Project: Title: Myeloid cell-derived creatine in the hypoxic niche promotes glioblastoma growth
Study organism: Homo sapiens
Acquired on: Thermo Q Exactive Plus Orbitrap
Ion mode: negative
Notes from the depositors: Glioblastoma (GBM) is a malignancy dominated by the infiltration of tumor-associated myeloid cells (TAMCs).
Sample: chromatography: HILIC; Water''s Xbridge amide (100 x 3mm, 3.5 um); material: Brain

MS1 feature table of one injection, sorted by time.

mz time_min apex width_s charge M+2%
241.030 11.63 1.8e5 33 - -
189.052 11.63 1.6e5 23 - -
268.086 11.63 1.6e5 8 - -
109.041 11.63 1.6e5 53 - -
158.082 11.63 1.5e5 37 - -
68.996 11.63 1.4e5 29 - -
232.925 11.63 1.1e5 27 - -
106.005 11.63 1.0e5 35 - -
133.999 11.63 9.0e4 43 - -
266.078 11.63 8.2e4 18 - -
130.047 11.63 8.2e4 39 - -
125.043 11.63 6.5e4 29 - -
122.000 11.66 3.0e5 45 - -
209.934 11.66 2.2e5 31 - -
85.029 11.66 1.6e5 39 - -
119.030 11.66 1.6e5 12 - -
194.906 11.66 9.5e4 31 - -
250.981 11.69 6.4e5 27 - -
286.912 11.69 2.3e5 33 - -
171.041 11.69 2.1e5 23 - -
130.082 11.69 1.9e5 12 - -
268.983 11.69 1.7e5 10 - -
321.131 11.69 1.3e5 14 - -
178.977 11.69 1.2e5 37 - -
277.007 11.69 1.0e5 25 - -
106.023 11.69 9.5e4 23 - -
190.949 11.69 9.2e4 31 - -
277.096 11.69 8.2e4 18 - -
60.993 11.69 7.4e4 35 - -
270.110 11.69 6.8e4 12 - -
61.018 11.73 2.2e6 238 - -
210.932 11.73 6.5e5 31 - -
253.009 11.73 3.9e5 18 - -
167.878 11.73 2.5e5 45 - -
416.022 11.73 2.2e5 194 - -
136.991 11.73 2.1e5 45 - -
138.020 11.73 1.9e5 33 - -
132.954 11.73 1.7e5 35 - -
143.071 11.73 1.6e5 27 - -
293.028 11.73 1.5e5 27 - -
116.934 11.73 1.3e5 45 - -
195.051 11.73 1.2e5 20 - -
181.035 11.73 8.8e4 27 - -
295.026 11.73 7.8e4 21 - -
137.996 11.73 7.8e4 18 - -
342.078 11.73 7.3e4 12 - -
328.960 11.73 5.4e4 18 - -
233.078 11.76 1.4e6 14 1 -
344.146 11.76 9.0e5 14 1 -
114.936 11.76 2.4e5 55 - -
150.998 11.76 2.4e5 47 - -
246.146 11.76 2.1e5 14 - -
94.990 11.76 1.0e5 25 - -
202.987 11.76 1.0e5 18 - -
357.104 11.76 8.1e4 10 - -
227.005 11.76 7.9e4 25 - -
112.054 11.76 7.6e4 18 - -
316.116 11.76 6.6e4 12 - -
439.656 11.76 6.3e4 8 - -
243.098 11.79 1.7e6 14 1 -
208.934 11.79 1.6e6 33 - -
61.988 11.79 6.6e5 41 - -
274.104 11.79 6.5e5 16 - -
105.960 11.79 3.6e5 53 - -
130.957 11.79 3.5e5 37 - -
307.115 11.79 2.8e5 14 - -
283.105 11.79 2.4e5 16 - -
211.931 11.79 1.0e5 25 - -
226.083 11.79 1.0e5 25 - -
69.009 11.79 7.0e4 14 - -
166.984 11.79 6.3e4 16 - -
239.115 11.82 1.2e6 10 1 -
142.975 11.82 1.1e6 221 - -
217.083 11.82 1.0e6 14 1 -
135.971 11.82 8.4e5 51 - -
201.025 11.82 8.1e5 43 1 15
217.003 11.82 7.2e5 45 - -
290.099 11.82 2.9e5 27 - -
196.994 11.82 2.0e5 33 - -
124.040 11.82 1.9e5 49 - -
220.971 11.82 1.5e5 29 - -
375.153 11.82 1.2e5 18 - -
178.843 11.82 1.1e5 35 - -
361.137 11.82 9.1e4 16 - -
305.249 11.82 7.4e4 19 - -
199.134 11.82 5.6e4 10 - -
128.960 11.82 5.2e4 10 - -
261.145 11.86 7.5e5 12 - -
173.004 11.86 5.9e5 35 - -
301.188 11.86 4.3e5 12 1 -
156.998 11.86 3.3e5 20 - -
175.001 11.86 2.6e5 35 - -
326.136 11.86 1.8e5 14 - -
97.041 11.86 1.4e5 37 - -
173.045 11.86 1.0e5 27 - -
371.105 11.86 9.5e4 31 - -
279.004 11.86 6.7e4 27 - -
112.986 11.89 2.4e6 33 - -
136.999 11.89 1.7e6 47 - -
98.967 11.89 1.3e6 37 - -
252.979 11.89 3.5e5 23 - -
288.909 11.89 1.6e5 23 - -
187.061 11.89 9.7e4 25 - -
187.010 11.89 8.9e4 25 - -
145.014 11.89 6.1e4 14 - -
246.073 11.92 1.7e6 8 - -
219.062 11.92 1.2e6 8 - -
118.014 11.92 6.3e5 10 - -
388.173 11.92 5.7e5 12 - -
134.895 11.92 3.1e5 37 - -
206.067 11.92 2.6e5 16 - -
190.072 11.92 1.2e5 33 - -
187.097 11.92 9.3e4 35 - -
89.047 11.92 8.6e4 37 - -
245.043 11.92 8.3e4 31 - -
112.937 11.95 1.9e6 6 - -
78.959 11.95 1.7e6 8 - -
237.025 11.95 9.4e5 8 - -
229.012 11.95 9.2e5 14 - -
163.025 11.95 8.6e5 14 - -
118.999 11.95 3.0e5 10 - -
323.076 11.95 2.1e5 12 - -
193.035 11.95 1.8e5 12 - -
284.268 11.95 1.1e5 43 - -
291.120 11.95 1.1e5 10 - -
386.216 11.95 9.8e4 12 - -
61.020 11.95 9.4e4 6 - -
151.040 11.95 7.2e4 37 - -
88.988 11.99 3.2e6 12 1 -
149.009 11.99 8.8e5 12 - -
326.989 11.99 6.2e5 8 - -
205.035 11.99 5.9e5 10 - -
296.008 11.99 5.6e5 8 - -
116.983 11.99 4.5e5 10 - -
168.991 11.99 3.3e5 14 - -
209.030 11.99 2.7e5 8 - -
336.887 11.99 2.0e5 25 - -
374.157 11.99 1.8e5 12 - -
119.039 11.99 1.6e5 21 - -
122.976 11.99 1.2e5 14 - -
111.009 11.99 8.7e4 35 - -
178.973 12.02 2.9e6 51 - -
229.083 12.02 3.4e5 22 - -
759.887 12.02 2.9e5 10 2 -
300.120 12.02 1.9e5 12 - -
154.928 12.02 1.9e5 14 - -
286.080 12.02 1.4e5 10 - -
434.865 12.02 1.0e5 8 - -
164.957 12.05 3.9e5 14 - -
269.992 12.05 3.0e5 10 - -
125.900 12.05 2.6e5 22 - -
195.992 12.05 2.4e5 10 - -
373.210 12.05 1.7e5 14 - -
135.031 12.05 9.6e4 16 - -
260.089 12.08 2.4e6 12 1 -
207.015 12.08 1.2e6 16 - -
314.880 12.08 6.5e5 45 - -
238.892 12.08 2.7e5 8 - -
276.084 12.08 2.2e5 23 - -
286.104 12.08 1.6e5 10 - -
548.815 12.08 1.4e5 10 - -
198.918 12.12 5.0e5 33 - -
358.066 12.12 4.8e5 14 - -
255.913 12.12 4.3e5 22 - -
256.910 12.12 3.0e5 16 - -
96.978 12.12 1.6e5 39 - -
96.966 12.15 1.9e6 18 - -
98.974 12.15 1.9e6 25 - -
194.872 12.15 6.1e5 14 - -
96.996 12.15 6.1e5 14 - -
610.802 12.15 5.5e5 20 - -
624.812 12.15 4.4e5 18 - -
432.857 12.15 4.1e5 14 - -
175.946 12.15 4.0e5 35 - -
194.961 12.15 3.3e5 20 - -
180.931 12.15 2.1e5 74 - -
186.114 12.15 2.1e5 16 - -
332.877 12.15 2.1e5 16 - -
330.879 12.18 2.1e6 31 - -
96.973 12.18 1.8e6 12 - -
96.967 12.18 1.8e6 25 - -
431.037 12.18 1.1e6 14 - -
96.965 12.18 8.9e5 16 - -
96.944 12.18 7.2e5 10 - -
526.833 12.18 7.0e5 29 - -
510.859 12.18 6.5e5 22 - -
586.855 12.18 5.1e5 16 - -
138.980 12.18 4.6e5 14 - -
608.837 12.18 2.9e5 31 - -
97.959 12.18 2.2e5 24 - -
234.900 12.18 2.1e5 22 - -
206.919 12.18 1.6e5 12 - -
412.883 12.22 2.4e6 27 - -
414.846 12.22 2.2e6 18 - -
488.877 12.22 2.2e6 16 - -
292.916 12.22 2.1e6 18 - -
512.823 12.22 1.9e6 20 - -
428.857 12.22 1.9e6 27 - -
96.995 12.22 8.8e5 18 - -
96.943 12.22 8.2e5 33 - -
158.925 12.22 8.1e5 16 - -
178.940 12.22 7.0e5 18 - -
194.958 12.22 6.6e5 23 - -
195.019 12.22 6.0e5 20 - -
96.964 12.22 5.1e5 12 - -
217.119 12.22 5.0e5 18 - -
134.943 12.22 4.3e5 57 - -
292.906 12.22 4.3e5 22 - -
474.813 12.22 3.8e5 25 - -
176.942 12.22 3.7e5 20 - -
529.013 12.22 3.0e5 8 - -
325.875 12.22 2.9e5 23 - -
216.920 12.22 2.9e5 12 - -
279.949 12.22 2.8e5 22 - -
194.963 12.22 2.6e5 20 - -
392.905 12.22 2.3e5 18 - -
684.835 12.22 2.2e5 14 - -
73.232 12.22 2.0e5 20 - -
214.892 12.22 1.9e5 37 - -
314.905 12.25 2.7e6 27 - -
98.956 12.25 1.0e6 18 - -
376.927 12.25 8.7e5 25 - -
236.903 12.25 8.6e5 29 - -
176.939 12.25 7.5e5 25 - -
196.941 12.25 4.3e5 18 - -
316.869 12.25 4.0e5 12 - -
195.234 12.25 3.6e5 14 - -
228.063 12.25 2.6e5 18 - -
412.869 12.25 2.2e5 20 - -
110.036 12.25 9.7e4 20 - -
232.902 12.28 2.6e6 43 - -
196.933 12.28 1.0e6 20 - -
301.044 12.28 1.0e6 12 - -
97.070 12.28 6.0e5 14 - -
195.950 12.28 5.8e5 27 - -
96.868 12.28 3.9e5 16 - -
315.096 12.28 3.9e5 18 - -
187.001 12.28 3.8e5 25 - -
272.924 12.28 3.5e5 29 - -
352.890 12.28 3.1e5 31 - -
195.936 12.28 2.6e5 16 - -
176.928 12.28 2.4e5 20 - -
196.923 12.28 1.4e5 14 - -
256.917 12.28 1.3e5 25 - -
198.983 12.31 1.3e6 35 - -
129.019 12.31 3.6e5 20 - -
230.991 12.31 2.6e5 39 - -
126.056 12.31 1.8e5 22 - -
234.914 12.31 1.7e5 43 - -
344.050 12.35 2.4e5 20 - -
173.009 12.35 1.4e5 8 - -
89.047 12.35 9.5e4 57 - -
132.946 12.38 1.1e6 69 - -
394.847 12.38 7.0e5 29 - -
290.099 12.38 3.2e5 10 - -
303.083 12.38 2.1e5 8 - -
501.243 12.41 2.9e5 14 - -
276.937 12.41 1.7e5 29 - -
374.157 12.41 1.0e5 10 - -
135.031 12.44 1.8e5 22 - -
122.024 12.44 1.6e5 20 - -
238.891 12.44 8.6e4 23 - -
75.009 12.48 3.4e5 103 - -
118.999 12.48 2.5e5 88 - -
96.996 12.48 2.5e5 16 - -
331.126 12.48 2.1e5 14 - -
146.082 12.48 1.5e5 78 - -
174.943 12.48 1.2e5 20 - -
196.945 12.48 1.1e5 33 - -
209.009 12.48 8.7e4 14 - -
117.019 12.51 1.2e6 18 - -
179.020 12.51 1.0e6 16 - -
161.009 12.51 4.0e5 18 - -
352.862 12.51 1.3e5 43 - -
102.020 12.51 1.2e5 74 - -
96.868 12.51 1.1e5 14 - -
147.045 12.51 1.1e5 67 - -
132.091 12.51 1.0e5 71 - -
412.870 12.51 7.5e4 47 - -
155.046 12.51 7.0e4 14 - -
189.052 12.54 7.7e5 14 - -
285.132 12.54 7.4e5 12 - -
246.073 12.54 4.6e5 18 - -
383.109 12.54 2.6e5 18 - -
169.877 12.54 1.4e5 49 - -
289.068 12.57 3.2e6 14 1 -
387.045 12.57 1.5e6 16 1 -
209.030 12.57 8.7e5 22 - -
271.057 12.57 4.0e5 16 - -
391.156 12.57 1.1e5 27 - -
116.076 12.57 9.3e4 16 - -
246.025 12.57 7.5e4 10 - -
145.087 12.57 7.5e4 14 - -
119.038 12.61 1.7e5 31 - -
122.976 12.61 1.6e5 55 - -
165.023 12.61 1.1e5 16 - -
293.179 12.61 9.6e4 90 - -
313.138 12.64 1.9e5 12 - -
122.025 12.64 1.5e5 16 - -
266.089 12.64 1.1e5 18 - -
131.084 12.64 1.1e5 22 - -
564.789 12.64 1.1e5 25 - -
434.865 12.64 8.4e4 12 - -
196.895 12.67 8.9e5 43 - -
454.976 12.67 2.6e5 24 - -
363.125 12.67 2.4e5 43 - -
216.135 12.67 1.4e5 18 - -
112.023 12.67 1.2e5 37 - -
197.895 12.67 1.2e5 33 - -
99.045 12.67 1.1e5 12 - -
199.170 12.67 9.9e4 24 - -
207.051 12.67 9.4e4 29 - -
89.001 12.67 7.9e4 69 - -
199.134 12.67 6.6e4 10 - -
259.022 12.71 3.1e6 22 1 -
356.999 12.71 2.0e6 18 1 -
399.018 12.71 3.3e5 14 - -
165.040 12.71 2.5e5 20 - -
423.162 12.71 1.2e5 29 - -
225.124 12.71 1.1e5 25 - -
158.994 12.71 7.0e4 31 - -
96.009 12.71 6.5e4 22 - -
88.063 12.71 5.5e4 35 - -
205.035 12.74 1.8e6 35 1 -
296.008 12.74 8.2e5 16 - -
311.001 12.74 7.4e5 14 - -
125.900 12.74 2.7e5 37 - -
421.718 12.74 2.3e5 12 - -
646.794 12.74 1.2e5 14 - -
305.249 12.74 9.9e4 133 - -
311.169 12.74 9.7e4 47 - -
180.088 12.74 8.8e4 27 - -
106.005 12.74 7.3e4 61 - -
116.060 12.74 6.4e4 12 - -
61.988 12.77 4.5e5 18 - -
271.105 12.77 2.6e5 20 - -
234.025 12.77 1.0e5 12 - -
466.813 12.77 9.3e4 25 - -
450.839 12.77 8.8e4 41 - -
128.960 12.77 5.4e4 12 - -
200.986 12.77 4.6e4 29 - -
154.975 12.80 1.6e6 14 - -
252.952 12.80 4.9e5 16 - -
218.030 12.80 1.5e5 25 - -
119.040 12.80 1.4e5 24 - -
170.902 12.80 1.4e5 74 - -
131.071 12.80 1.4e5 35 - -
502.251 12.80 1.0e5 8 - -
130.127 12.80 6.8e4 127 - -
98.974 12.84 4.1e5 16 - -
130.092 12.84 1.6e5 18 - -
72.009 12.84 1.4e5 23 - -
282.963 12.84 8.5e4 31 - -
89.037 12.84 8.0e4 18 - -
133.992 12.84 5.5e4 16 - -
167.083 12.84 5.2e4 18 - -
114.936 12.87 1.8e5 51 - -
105.039 12.87 1.5e5 61 - -
368.835 12.87 9.0e4 51 - -
356.989 12.87 8.4e4 10 - -
269.248 12.87 6.4e4 39 - -
112.986 12.90 2.4e6 23 - -
184.986 12.90 2.8e5 41 - -
264.952 12.90 1.8e5 18 - -
703.343 12.90 1.4e5 14 2 -
303.095 12.90 1.3e5 10 - -
106.023 12.90 9.1e4 133 - -
144.973 12.90 8.9e4 43 - -
135.031 12.90 8.3e4 27 - -
119.070 12.90 7.6e4 94 - -
166.975 12.93 9.9e5 16 - -
140.986 12.93 3.7e5 12 - -
96.973 12.93 2.8e5 41 - -
130.091 12.93 2.0e5 24 - -
244.046 12.93 1.0e5 23 - -
242.176 12.93 4.6e4 10 - -
239.016 12.97 1.4e6 14 1 14
387.010 12.97 3.4e5 18 - -
336.994 12.97 2.1e5 16 - -
113.036 12.97 1.4e5 33 - -
240.081 12.97 1.4e5 39 - -
145.014 12.97 6.8e4 18 - -
118.076 12.97 6.8e4 49 - -
96.980 12.97 6.7e4 16 - -
120.012 12.97 6.6e4 12 - -
80.975 12.97 5.0e4 37 - -
329.249 12.97 4.5e4 27 - -
289.033 13.00 7.6e5 16 1 -
96.960 13.00 5.0e5 10 - -
275.088 13.00 3.3e5 14 - -
285.132 13.00 2.0e5 14 - -
117.056 13.00 1.3e5 57 - -
152.002 13.00 9.8e4 24 - -
239.982 13.00 8.3e4 24 - -
426.022 13.03 2.7e6 20 1 5
513.097 13.03 7.3e5 14 1 -
238.981 13.03 2.5e5 167 - -
523.999 13.03 2.2e5 18 - -
202.120 13.03 1.3e5 10 - -
256.045 13.03 9.9e4 8 - -
